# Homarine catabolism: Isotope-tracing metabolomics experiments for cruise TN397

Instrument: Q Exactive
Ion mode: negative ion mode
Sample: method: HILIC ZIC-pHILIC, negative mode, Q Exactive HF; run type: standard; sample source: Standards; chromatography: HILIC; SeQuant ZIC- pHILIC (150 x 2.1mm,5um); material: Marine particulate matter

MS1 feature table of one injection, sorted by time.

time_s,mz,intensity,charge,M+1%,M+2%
5,126.0300,5.1e5,-,-,-
5,112.0030,4.8e5,-,-,-
5,112.0394,3.9e5,-,-,-
5,63.9914,3.9e5,-,-,-
5,112.0144,3.2e5,-,-,-
5,128.0344,2.9e5,-,-,-
5,101.9822,2.2e5,-,-,-
5,62.9842,1.9e5,-,-,-
5,165.0409,1.5e5,-,-,-
6,96.9687,5.1e5,-,-,-
6,150.0666,5.1e5,-,-,-
6,84.0193,4.8e5,-,-,-
6,101.0234,4.6e5,-,-,-
6,89.0134,4.5e5,-,-,-
6,133.0511,4.5e5,-,-,-
6,100.0393,4.1e5,-,-,-
6,88.0029,3.9e5,-,-,-
6,162.0666,3.9e5,-,-,-
6,173.0463,3.8e5,-,-,-
6,159.0669,3.8e5,-,-,-
6,98.0349,3.7e5,-,-,-
6,189.0779,3.1e5,-,-,-
6,103.0026,2.8e5,-,-,-
6,85.0396,2.7e5,-,-,-
6,154.0614,2.7e5,-,-,-
6,89.0233,2.6e5,-,-,-
6,110.0431,2.5e5,-,-,-
6,138.0665,2.4e5,-,-,-
6,99.9247,2.2e5,-,-,-
6,88.9869,2.0e5,-,-,-
6,177.0776,1.9e5,-,-,-
6,108.0557,1.8e5,-,-,-
6,115.0027,1.8e5,-,-,-
6,174.0667,1.7e5,-,-,-
6,88.0393,1.7e5,-,-,-
6,202.0732,1.6e5,-,-,-
6,190.0730,1.4e5,-,-,-
6,135.0668,1.3e5,-,-,-
7,91.0209,4.3e5,-,-,-
7,61.0012,3.9e5,-,-,-
7,100.9846,1.6e5,-,-,-
8,117.0182,3.4e5,-,-,-
9,114.9353,1.5e5,-,-,-
9,61.9979,1.0e5,-,-,-
9,157.0115,6.7e4,-,-,-
9,61.0102,5.2e4,-,-,-
10,61.1154,1.8e5,-,-,-
10,337.9066,1.1e5,-,-,-
10,116.9335,1.1e5,-,-,-
10,210.0783,4.5e4,-,-,-
11,146.9652,2.1e5,-,-,-
11,84.0444,7.0e4,-,-,-
11,239.1401,6.4e4,-,-,-
11,196.0626,5.5e4,-,-,-
11,94.0400,4.7e4,-,-,-
11,82.9530,4.6e4,-,-,-
12,161.9130,2.0e5,-,-,-
12,339.9045,6.5e4,-,-,-
14,148.0621,7.0e4,-,-,-
15,61.0089,5.2e4,-,-,-
16,200.0939,5.3e4,-,-,-
17,125.9279,5.9e4,-,-,-
17,115.9197,5.8e4,-,-,-
17,283.6375,4.0e4,-,-,-
18,61.0270,9.9e4,-,-,-
18,165.9343,6.4e4,-,-,-
18,156.0560,4.9e4,-,-,-
19,138.9429,6.4e4,-,-,-
20,61.0012,3.8e5,-,-,-
21,225.0892,5.3e4,-,-,-
21,99.0553,4.4e4,-,-,-
22,336.3279,7.6e4,-,-,-
22,165.0405,4.9e4,-,-,-
22,171.1022,4.8e4,-,-,-
22,169.0514,4.4e4,-,-,-
23,61.9981,1.4e5,-,-,-
25,162.0778,1.2e5,-,-,-
25,161.0826,1.1e5,-,-,-
26,111.0554,4.0e5,-,-,-
26,76.9869,3.5e5,-,-,-
26,147.0668,2.4e5,-,-,-
26,65.9974,2.4e5,-,-,-
26,134.0715,1.5e5,-,-,-
26,108.0557,1.5e5,-,-,-
26,146.0715,1.5e5,-,-,-
26,135.0667,1.3e5,-,-,-
26,109.0509,6.8e4,-,-,-
26,93.0447,6.1e4,-,-,-
26,188.0935,5.2e4,-,-,-
27,61.0360,1.1e5,-,-,-
27,214.0812,1.1e5,-,-,-
27,80.0107,5.8e4,-,-,-
27,293.1766,5.5e4,-,-,-
27,150.0301,5.0e4,-,-,-
27,79.0290,4.8e4,-,-,-
27,158.0716,6.1e4,-,-,-
29,283.6375,4.0e4,-,-,-
30,138.9406,4.4e4,-,-,-
31,93.0335,5.2e5,-,-,-
32,61.0270,9.5e4,-,-,-
